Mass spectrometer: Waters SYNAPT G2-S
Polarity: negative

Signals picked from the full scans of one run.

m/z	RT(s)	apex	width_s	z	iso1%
315.019	200	2.9e2	36	-	-
419.095	200	2.8e2	32	-	-
209.046	204	9.9e2	15	-	-
315.055	204	5.8e2	36	-	-
315.181	204	3.9e2	33	-	-
191.020	204	2.9e2	33	-	-
365.085	204	2.8e2	36	-	-
405.170	207	7.7e2	32	-	-
435.093	207	6.5e2	41	-	-
441.176	207	5.2e2	68	-	-
128.036	207	4.7e2	28	-	-
163.075	207	2.4e2	49	-	-
253.107	212	8.3e2	44	-	-
283.154	212	4.3e2	20	-	-
233.082	212	4.2e2	36	-	-
493.132	212	4.2e2	32	-	-
186.930	212	4.0e2	108	-	-
151.076	212	3.3e2	35	-	-
131.036	212	3.1e2	53	-	-
185.082	215	9.9e2	20	-	-
309.043	215	9.8e2	32	-	-
217.049	215	9.1e2	25	-	-
179.071	215	7.1e2	16	-	-
263.092	215	4.6e2	28	-	-
431.098	215	2.5e2	40	-	-
385.186	220	9.0e2	48	-	-
254.917	220	4.4e2	40	-	-
285.172	220	4.4e2	28	-	-
523.174	220	3.1e2	16	-	-
175.959	220	2.9e2	61	-	-
441.132	220	2.0e2	28	-	-
275.051	224	7.7e2	36	-	-
373.148	224	2.9e2	40	-	-
207.931	224	2.5e2	48	-	-
368.078	224	1.4e2	20	-	-
205.087	228	7.2e2	28	-	-
235.061	228	3.5e2	31	-	-
285.075	228	2.9e2	32	-	-
335.133	232	9.0e2	20	-	-
467.151	232	7.8e2	25	-	-
